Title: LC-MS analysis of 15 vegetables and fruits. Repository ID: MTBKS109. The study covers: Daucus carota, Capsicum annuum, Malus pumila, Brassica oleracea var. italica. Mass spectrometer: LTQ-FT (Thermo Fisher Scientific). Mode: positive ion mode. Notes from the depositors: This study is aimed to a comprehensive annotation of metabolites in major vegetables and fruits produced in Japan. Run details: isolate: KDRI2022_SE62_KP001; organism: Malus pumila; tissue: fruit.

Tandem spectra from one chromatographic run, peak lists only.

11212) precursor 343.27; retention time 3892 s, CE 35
247.23 2
307.24 3
325.24 100

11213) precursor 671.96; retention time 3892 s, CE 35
253.75 37
265.12 13
271.10 14
317.25 14
341.25 15
353.30 18
367.52 14
395.38 23
403.30 14
409.59 31
416.36 28
421.37 18
439.32 19
454.14 14
455.42 22
483.46 39
489.26 38
491.05 14
500.30 20
511.24 17
528.14 13
566.08 15
567.41 19
573.86 34
574.63 13
581.56 34
611.23 18
623.35 25
627.33 14
635.44 16
639.27 15
642.71 18
653.20 100
654.49 15
659.93 22
663.81 13

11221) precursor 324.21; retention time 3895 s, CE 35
212.07 4
268.15 100

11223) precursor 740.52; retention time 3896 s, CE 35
599.52 100

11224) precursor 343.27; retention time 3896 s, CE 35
255.16 2
307.20 5
325.26 100

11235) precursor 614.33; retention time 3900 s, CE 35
221.22 8
254.62 10
291.36 14
295.54 22
297.24 13
305.24 15
306.49 16
315.26 25
354.09 21
373.74 39
396.36 11
410.15 24
422.04 12
426.21 9
445.11 11
450.27 15
452.34 13
463.54 18
473.27 18
477.45 21
503.96 31
513.27 12
522.45 27
536.62 10
540.42 8
554.43 19
568.36 22
570.47 10
576.46 16
577.88 25
584.52 12
593.75 23
594.77 54
595.61 11
596.42 100
605.90 31

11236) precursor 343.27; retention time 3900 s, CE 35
307.27 4
325.22 100

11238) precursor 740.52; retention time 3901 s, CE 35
383.25 3
599.51 100
708.08 3
716.84 3

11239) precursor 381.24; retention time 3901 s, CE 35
209.06 4
223.13 2
225.18 2
237.19 5
267.26 2
279.09 2
281.13 3
290.75 2
293.23 5
294.77 2
307.16 5
319.48 2
321.22 9
323.21 5
335.13 4
337.14 3
363.30 100
364.16 2

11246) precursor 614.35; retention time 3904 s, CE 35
223.18 30
281.24 14
323.07 10
337.58 11
364.43 12
384.47 10
394.55 9
395.23 11
408.78 13
410.36 10
423.49 13
426.10 11
446.33 12
454.87 16
456.63 12
458.37 13
467.27 9
485.45 16
489.64 14
507.12 8
512.43 12
522.88 32
527.49 13
530.42 19
555.15 21
556.08 9
556.79 10
569.46 12
572.68 16
578.00 69
582.04 10
586.42 33
595.29 51
596.26 100
597.45 12
604.62 14

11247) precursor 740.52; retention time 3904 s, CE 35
442.02 2
599.53 100
600.14 2

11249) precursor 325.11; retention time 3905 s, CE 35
212.07 4
268.13 100
269.16 18
288.78 6
307.01 6

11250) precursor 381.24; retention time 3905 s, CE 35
195.07 3
209.10 5
222.91 2
235.10 3
237.03 2
265.26 3
267.27 4
279.18 3
290.50 4
291.29 3
293.27 6
295.05 5
307.18 5
308.25 6
321.15 6
323.25 10
335.29 5
339.63 2
345.22 4
362.67 6
363.28 100
364.47 5

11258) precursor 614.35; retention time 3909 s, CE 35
175.08 19
235.37 16
310.94 45
325.25 17
357.92 51
374.48 24
388.76 28
402.10 15
417.36 22
427.41 29
434.53 19
467.44 20
495.46 24
503.23 49
524.37 43
528.81 17
538.80 15
543.51 25
545.11 21
553.90 64
556.55 26
560.28 22
565.71 33
568.64 38
569.65 20
571.17 52
572.68 39
579.47 20
581.87 36
584.47 17
586.55 55
590.68 35
595.60 15
596.25 100
597.41 31
598.55 17

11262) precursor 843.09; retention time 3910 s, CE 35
269.11 26
311.38 11
385.42 23
412.20 24
425.09 60
447.14 9
450.47 14
455.34 78
481.43 84
536.48 11
588.18 10
597.79 28
599.44 93
629.37 30
655.21 26
683.33 19
737.42 14
742.32 17
746.91 35
785.30 20
818.67 13
824.30 57
825.18 87
826.35 32
828.35 100
832.53 44
838.70 59

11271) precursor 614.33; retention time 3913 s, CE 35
180.99 36
195.23 30
221.05 33
223.05 15
307.46 23
323.42 24
351.15 32
381.17 21
394.10 31
401.01 21
421.61 19
428.14 58
434.23 28
436.33 19
442.06 26
448.28 19
455.41 14
456.24 33
463.46 17
476.62 22
479.57 28
482.35 28
534.57 35
553.55 59
555.42 15
568.09 100
574.28 30
578.96 29
584.09 64
586.94 14
591.86 41
595.84 73
596.64 95
597.53 38
598.30 28
603.06 90

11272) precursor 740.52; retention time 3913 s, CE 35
599.59 100
722.02 5

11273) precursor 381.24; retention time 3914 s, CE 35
192.99 2
208.91 5
223.21 3
239.04 2
251.07 3
281.15 2
290.42 2
291.24 2
293.13 3
307.33 2
308.36 3
321.11 7
323.26 7
335.15 4
345.07 4
363.21 100
364.29 2

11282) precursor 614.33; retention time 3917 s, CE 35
184.23 25
196.88 25
239.58 28
283.27 19
307.80 43
338.08 33
349.20 36
352.38 21
395.19 20
412.97 24
433.37 20
440.27 35
441.41 31
442.61 33
447.23 21
451.85 30
455.46 21
460.59 23
470.04 29
472.64 25
481.55 36
486.69 35
490.49 24
502.87 24
518.48 24
521.44 25
523.72 48
551.08 23
554.22 82
556.32 61
558.38 32
569.78 55
575.85 38
578.33 35
596.28 100
597.34 25

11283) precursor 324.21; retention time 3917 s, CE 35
212.04 4
268.15 100

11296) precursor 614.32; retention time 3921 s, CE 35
293.39 23
309.56 9
323.27 18
342.14 16
349.70 14
351.36 23
352.31 18
381.46 13
391.93 11
394.49 23
426.08 40
433.32 12
434.17 10
455.03 14
463.96 22
468.35 9
472.40 9
496.27 13
500.33 32
509.59 11
518.66 43
522.52 8
525.14 59
531.29 33
538.40 13
547.11 34
550.48 27
553.60 10
556.41 12
561.08 14
568.37 14
570.20 26
583.72 20
591.06 21
595.99 100
597.05 28

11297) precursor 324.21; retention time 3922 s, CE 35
212.10 3
268.15 100

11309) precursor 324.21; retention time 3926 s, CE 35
212.03 3
268.11 100

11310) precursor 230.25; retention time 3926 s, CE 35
70.76 2
97.01 2
212.16 100
213.00 5

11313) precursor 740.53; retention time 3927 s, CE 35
599.55 100
722.16 3

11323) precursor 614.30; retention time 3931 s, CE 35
278.37 13
283.06 13
295.15 11
299.14 8
305.15 8
306.59 9
308.53 7
311.23 9
312.18 15
324.04 11
351.05 8
353.27 8
414.40 8
439.28 9
442.05 8
457.04 11
469.47 7
476.91 9
484.58 9
487.88 15
498.29 11
523.82 7
524.77 11
527.44 15
531.04 13
533.01 9
534.62 15
535.59 13
555.18 14
567.30 28
568.33 8
569.70 18
577.42 7
585.90 7
595.59 100
596.47 46

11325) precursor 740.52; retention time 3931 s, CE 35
599.48 100

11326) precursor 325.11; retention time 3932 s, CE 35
212.07 3
268.13 100
269.15 21
289.07 4
307.15 5

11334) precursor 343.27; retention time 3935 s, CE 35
240.18 12
307.28 2
325.22 100

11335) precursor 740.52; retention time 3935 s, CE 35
599.54 100
722.00 3
